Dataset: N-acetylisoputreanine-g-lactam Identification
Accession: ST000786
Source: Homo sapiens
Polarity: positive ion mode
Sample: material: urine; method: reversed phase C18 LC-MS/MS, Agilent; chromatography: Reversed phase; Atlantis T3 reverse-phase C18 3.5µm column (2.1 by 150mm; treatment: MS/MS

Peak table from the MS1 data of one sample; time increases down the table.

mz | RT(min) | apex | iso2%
388.978 | 16.66 | 1.7e3 | -
129.104 | 16.67 | 1.8e3 | -
219.209 | 16.67 | 1.6e3 | -
105.039 | 16.68 | 2.3e3 | -
181.072 | 16.68 | 1.9e3 | -
107.025 | 16.69 | 1.9e3 | -
168.067 | 16.69 | 1.7e3 | -
158.974 | 16.69 | 1.6e3 | -
212.967 | 16.70 | 2.0e3 | -
138.059 | 16.70 | 1.4e3 | -
123.063 | 16.71 | 2.4e3 | -
118.015 | 16.73 | 1.6e3 | -
146.081 | 16.74 | 2.1e3 | -
137.079 | 16.74 | 1.4e3 | -
129.056 | 16.76 | 1.8e3 | -
100.398 | 16.76 | 1.5e3 | -
117.069 | 16.77 | 3.0e3 | -
102.055 | 16.77 | 2.3e3 | -
176.991 | 16.77 | 1.3e3 | -
116.110 | 16.78 | 2.6e3 | -
388.982 | 16.78 | 1.3e3 | -
146.977 | 16.79 | 1.4e3 | -
138.063 | 16.81 | 1.4e3 | -
219.209 | 16.83 | 1.8e3 | -
195.120 | 16.83 | 1.5e3 | -
173.987 | 16.83 | 1.3e3 | -
133.106 | 16.84 | 1.5e3 | -
207.114 | 16.86 | 1.5e3 | -
194.998 | 16.86 | 1.4e3 | -
131.982 | 16.86 | 1.3e3 | -
202.052 | 16.87 | 1.6e3 | -
201.159 | 16.88 | 2.5e3 | -
100.354 | 16.88 | 2.0e3 | -
153.070 | 16.88 | 1.8e3 | -
102.972 | 16.89 | 2.1e3 | -
130.085 | 16.89 | 2.0e3 | -
173.086 | 16.89 | 1.4e3 | -
100.933 | 16.92 | 1.8e3 | -
153.075 | 16.92 | 1.6e3 | -
145.084 | 16.93 | 2.0e3 | -
189.052 | 16.93 | 1.7e3 | -
388.985 | 16.93 | 1.4e3 | -
146.079 | 16.94 | 2.2e3 | -
113.063 | 16.94 | 1.7e3 | -
131.072 | 16.94 | 1.4e3 | -
129.059 | 16.97 | 1.9e3 | -
255.030 | 16.98 | 1.4e3 | -
123.064 | 16.99 | 2.2e3 | -
181.074 | 16.99 | 2.1e3 | -
143.061 | 17.00 | 2.6e3 | -
89.064 | 17.00 | 1.9e3 | -
61.248 | 17.00 | 1.5e3 | -
123.060 | 17.04 | 2.2e3 | -
105.042 | 17.04 | 2.1e3 | -
131.074 | 17.07 | 1.6e3 | -
138.060 | 17.07 | 1.4e3 | -
129.054 | 17.11 | 2.0e3 | -
163.043 | 17.14 | 2.1e3 | -
144.096 | 17.14 | 2.0e3 | -
153.075 | 17.20 | 1.6e3 | -
202.051 | 17.20 | 1.5e3 | -
110.059 | 17.20 | 1.5e3 | -
61.261 | 17.23 | 1.6e3 | -
130.090 | 17.26 | 2.1e3 | -
61.230 | 17.26 | 1.8e3 | -
189.050 | 17.29 | 2.2e3 | -
117.959 | 17.36 | 2.7e3 | -
96.047 | 17.39 | 1.4e3 | -
133.104 | 17.45 | 1.8e3 | -
144.101 | 17.48 | 2.3e3 | -
189.056 | 17.48 | 1.9e3 | -
105.037 | 17.52 | 2.5e3 | -
146.080 | 17.52 | 2.1e3 | -
168.066 | 17.52 | 1.8e3 | -
129.016 | 17.52 | 1.4e3 | -
98.989 | 17.52 | 1.4e3 | -
113.060 | 17.55 | 1.7e3 | -
84.035 | 17.55 | 1.3e3 | -
131.981 | 17.58 | 1.6e3 | -
219.997 | 17.58 | 1.4e3 | -
89.063 | 17.61 | 2.2e3 | -
129.058 | 17.61 | 2.0e3 | -
146.083 | 17.61 | 2.0e3 | -
153.070 | 17.64 | 1.7e3 | -
137.074 | 17.64 | 1.4e3 | -
207.112 | 17.67 | 1.7e3 | -
73.067 | 17.67 | 1.5e3 | -
145.086 | 17.71 | 1.8e3 | -
110.030 | 17.74 | 2.1e3 | -
183.079 | 17.74 | 1.9e3 | -
160.097 | 17.74 | 1.7e3 | -
219.208 | 17.74 | 1.5e3 | -
145.046 | 17.77 | 2.7e3 | -
201.158 | 17.80 | 2.2e3 | -
153.074 | 17.80 | 1.8e3 | -
61.263 | 17.80 | 1.5e3 | -
189.056 | 17.83 | 2.0e3 | -
144.097 | 17.83 | 1.9e3 | -
105.042 | 17.86 | 2.4e3 | -
130.087 | 17.86 | 2.4e3 | -
160.142 | 17.86 | 1.5e3 | -
139.052 | 17.90 | 2.7e3 | -
152.102 | 17.90 | 2.0e3 | -
119.087 | 17.90 | 1.4e3 | -
127.040 | 17.93 | 1.8e3 | -
138.061 | 17.93 | 1.6e3 | -
87.090 | 17.93 | 1.3e3 | -
183.146 | 17.96 | 1.9e3 | -
227.140 | 17.96 | 1.5e3 | -
185.047 | 17.99 | 1.4e3 | -
100.419 | 18.02 | 1.5e3 | -
102.054 | 18.05 | 2.3e3 | -
84.036 | 18.05 | 1.9e3 | -
223.000 | 18.15 | 1.4e3 | -
129.056 | 18.18 | 2.2e3 | -
84.031 | 18.21 | 1.5e3 | -
61.280 | 18.21 | 1.4e3 | -
110.035 | 18.24 | 2.4e3 | -
219.211 | 18.24 | 1.6e3 | -
138.061 | 18.24 | 1.5e3 | -
97.038 | 18.24 | 1.3e3 | -
130.092 | 18.31 | 2.6e3 | -
183.080 | 18.31 | 1.6e3 | -
202.049 | 18.31 | 1.5e3 | -
123.063 | 18.34 | 2.5e3 | -
129.103 | 18.34 | 2.0e3 | -
99.091 | 18.37 | 2.2e3 | -
168.070 | 18.37 | 1.6e3 | -
183.147 | 18.40 | 2.0e3 | -
105.042 | 18.40 | 1.8e3 | -
111.055 | 18.40 | 1.4e3 | -
217.190 | 18.40 | 1.3e3 | -
89.061 | 18.43 | 2.2e3 | -
152.097 | 18.43 | 2.1e3 | -
61.231 | 18.43 | 1.7e3 | -
185.049 | 18.43 | 1.5e3 | -
207.115 | 18.46 | 1.5e3 | -
227.150 | 18.46 | 1.5e3 | -
144.100 | 18.50 | 2.6e3 | -
153.074 | 18.50 | 1.6e3 | -
100.324 | 18.53 | 3.0e3 | -
133.101 | 18.53 | 1.8e3 | -
209.111 | 18.53 | 1.4e3 | -
215.997 | 18.56 | 1.3e3 | -
105.039 | 18.59 | 2.6e3 | -
201.160 | 18.59 | 2.3e3 | -
189.053 | 18.59 | 2.3e3 | -
145.052 | 18.62 | 2.8e3 | -
202.054 | 18.62 | 1.4e3 | -
219.996 | 18.65 | 1.4e3 | -
139.052 | 18.69 | 2.9e3 | -
131.984 | 18.72 | 1.4e3 | -
181.071 | 18.75 | 2.0e3 | -
84.039 | 18.75 | 1.4e3 | -
107.024 | 18.81 | 1.3e3 | -
116.108 | 18.84 | 2.8e3 | -
181.076 | 18.84 | 1.7e3 | -
176.996 | 18.91 | 1.4e3 | -
98.094 | 18.91 | 1.3e3 | -
130.087 | 18.94 | 2.0e3 | -
100.933 | 18.94 | 1.7e3 | -
131.979 | 18.94 | 1.4e3 | -
298.190 | 18.97 | 2.3e3 | -
223.091 | 18.97 | 2.2e3 | -
230.189 | 18.97 | 1.5e3 | -
165.041 | 19.00 | 1.6e3 | -
98.062 | 19.01 | 2.3e3 | -
99.089 | 19.02 | 1.8e3 | -
131.071 | 19.02 | 1.4e3 | -
299.020 | 19.02 | 1.4e3 | -
388.980 | 19.02 | 1.4e3 | -
146.082 | 19.03 | 2.2e3 | -
183.148 | 19.03 | 2.1e3 | -
153.071 | 19.03 | 1.7e3 | -
185.045 | 19.03 | 1.6e3 | -
87.092 | 19.03 | 1.4e3 | -
98.995 | 19.03 | 1.4e3 | -
201.160 | 19.05 | 2.3e3 | -
169.991 | 19.06 | 1.5e3 | -
158.086 | 19.06 | 1.3e3 | -
101.063 | 19.08 | 2.8e3 | -
133.104 | 19.08 | 2.1e3 | -
129.101 | 19.08 | 1.7e3 | -
194.998 | 19.08 | 1.7e3 | -
160.100 | 19.08 | 1.6e3 | -
202.052 | 19.08 | 1.6e3 | -
61.232 | 19.09 | 1.7e3 | -
183.080 | 19.09 | 1.7e3 | -
163.048 | 19.11 | 2.0e3 | -
84.032 | 19.12 | 1.6e3 | -
102.055 | 19.13 | 2.3e3 | -
181.074 | 19.13 | 2.1e3 | -
158.978 | 19.13 | 1.9e3 | -
153.068 | 19.13 | 1.7e3 | -
61.281 | 19.13 | 1.4e3 | -
160.099 | 19.15 | 2.9e3 | -
145.045 | 19.15 | 2.6e3 | -
145.086 | 19.15 | 1.6e3 | -
165.043 | 19.18 | 1.8e3 | -
176.995 | 19.18 | 1.6e3 | -
